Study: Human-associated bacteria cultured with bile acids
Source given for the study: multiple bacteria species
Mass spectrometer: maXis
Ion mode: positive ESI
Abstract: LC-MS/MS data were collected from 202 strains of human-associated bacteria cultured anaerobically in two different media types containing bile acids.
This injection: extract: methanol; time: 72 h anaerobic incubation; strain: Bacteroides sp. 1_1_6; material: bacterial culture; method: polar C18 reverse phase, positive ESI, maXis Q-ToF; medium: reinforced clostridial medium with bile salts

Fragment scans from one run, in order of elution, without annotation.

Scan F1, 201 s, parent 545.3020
mz: [116.073,127.087,132.102,136.075,173.129,201.123,217.087,229.154,230.152,245.135,248.142,263.142,264.148,286.178,300.187,319.175,325.154,355.018,383.226,394.164,402.240,429.180,450.752,453.217,463.265,505.258,512.163,523.719]
i: [17.8,17.3,18.8,40.9,38.6,53.8,16.2,100.0,25.6,20.1,16.2,28.4,14.7,31.2,27.4,16.0,13.7,14.5,50.0,16.2,17.5,13.5,18.0,13.7,16.7,14.7,15.7,15.0]

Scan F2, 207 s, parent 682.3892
mz: [120.084,186.130,197.126,226.115,235.108,244.129,263.140,315.158,340.159,353.678,360.191,361.195,395.265,422.166,422.729,425.248,443.066,453.248,493.282,512.272,513.298,515.211,545.800,635.348,638.343,639.352,653.369,680.347]
i: [15.7,18.3,15.1,21.4,14.0,14.0,40.1,12.7,29.5,12.1,100.0,51.8,12.1,15.3,16.6,12.3,13.0,30.6,12.3,17.2,14.2,16.1,16.6,15.5,12.3,18.7,34.0,13.8]

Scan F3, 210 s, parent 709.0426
mz: [86.095,101.073,183.149,200.140,228.135,230.115,245.112,299.117,337.216,345.183,355.167,397.245,411.227,439.134,472.309,551.279,583.326,584.301,611.287,611.365,618.314,633.007,633.334,633.676,634.350,635.339,651.245,696.375]
i: [14.3,11.2,23.0,100.0,13.3,43.8,15.9,8.4,12.2,9.5,11.3,8.9,14.2,8.0,8.6,8.5,11.8,8.9,9.3,8.1,12.6,26.4,29.7,21.8,13.3,10.3,8.1,9.4]

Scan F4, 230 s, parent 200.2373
mz: [76.931,78.989,84.959,85.103,91.055,96.936,103.019,110.069,111.072,116.145,117.989,128.951,131.976,137.906,140.924,155.973,156.962,158.955,176.980,177.987,183.001,200.239]
i: [11.1,6.1,11.3,8.5,55.0,7.9,8.3,8.5,11.1,40.1,4.6,7.7,6.1,9.7,7.9,8.7,8.1,5.2,29.6,7.3,9.1,100.0]

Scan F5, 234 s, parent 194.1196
mz: [76.050,77.042,79.056,93.070,98.064,106.075,107.049,108.051,109.074,110.972,115.970,132.006,133.926,135.044,135.083,136.048,145.898,150.934,152.004,153.019]
i: [6.2,6.0,7.3,6.7,11.2,7.3,48.4,7.8,6.5,5.2,7.5,5.5,11.4,100.0,9.9,7.8,5.2,6.3,7.5,6.7]

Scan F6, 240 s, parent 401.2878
mz: [86.095,128.108,129.103,130.056,142.069,148.008,148.089,153.057,167.084,170.088,182.934,191.087,200.115,207.990,229.164,244.101,245.083,247.073,272.940,278.840,292.902,321.020,331.949,333.955,338.204,349.950,398.342,401.286]
i: [9.1,7.5,7.3,7.1,7.7,8.7,6.9,9.1,9.1,7.1,11.8,8.1,8.3,11.0,9.1,7.9,11.6,7.7,11.0,12.8,6.7,7.9,8.1,7.1,8.3,7.1,10.2,100.0]

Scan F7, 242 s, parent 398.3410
mz: [84.957,110.955,121.069,126.983,139.039,151.981,157.104,177.976,195.944,196.896,203.033,204.917,216.969,218.953,230.927,247.930,271.021,298.279,306.961,311.125,328.068,332.787,355.067,398.342]
i: [3.3,8.3,5.2,5.7,6.4,7.2,6.7,4.9,6.0,4.9,6.8,6.8,5.2,9.6,8.3,8.0,7.0,7.7,6.0,5.7,8.5,6.8,5.9,100.0]

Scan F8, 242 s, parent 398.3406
mz: [82.066,110.073,115.094,116.000,125.991,133.972,164.931,172.106,176.893,183.099,203.064,209.128,229.001,230.080,243.949,244.955,250.969,265.956,268.820,269.044,271.927,279.132,314.896,316.866,355.138,363.277,396.251,398.342]
i: [6.5,7.9,6.5,6.0,5.6,5.3,6.0,5.8,6.2,6.0,6.3,11.3,5.6,12.1,9.2,7.9,5.8,7.6,7.0,10.0,6.7,7.0,6.9,5.6,8.6,6.2,7.2,100.0]

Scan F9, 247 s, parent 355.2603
mz: [90.977,117.000,123.081,135.122,145.099,147.118,155.085,157.085,160.991,171.121,174.138,178.888,188.044,199.142,211.142,219.116,227.192,233.190,234.198,235.197,235.822,274.939,277.082,307.076,310.117,310.938,312.968,317.193]
i: [8.1,10.1,8.8,10.4,10.4,11.3,7.9,13.1,7.4,8.3,7.4,8.6,9.0,8.8,9.2,7.4,10.6,100.0,16.0,11.5,9.7,8.1,7.7,8.1,11.0,18.7,7.0,13.1]

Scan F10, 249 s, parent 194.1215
mz: [107.048,118.954,121.030,124.068,135.044,136.021,136.934,137.009,140.952,179.078]
i: [33.6,8.1,7.9,6.9,100.0,5.7,4.3,4.5,4.0,5.1]

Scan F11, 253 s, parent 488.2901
mz: [120.083,153.064,161.013,181.103,214.999,228.853,232.908,240.144,247.015,256.008,266.883,272.867,274.876,278.874,290.921,294.872,311.002,315.968,329.213,332.968,363.943,376.949,392.685,417.009,420.131,470.283,488.296]
i: [9.5,10.9,8.1,9.5,5.7,9.1,5.7,8.1,6.9,9.7,9.3,6.5,4.7,6.7,8.3,4.0,9.1,7.5,6.9,7.1,8.3,5.3,9.1,8.1,6.3,8.5,100.0]

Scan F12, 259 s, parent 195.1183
mz: [98.060,107.049,108.053,108.962,110.944,115.053,125.071,135.044,137.020,146.075,146.996,150.993,183.915]
i: [6.8,55.3,12.8,6.5,8.3,6.1,5.4,100.0,4.4,9.4,4.4,7.8,5.3]
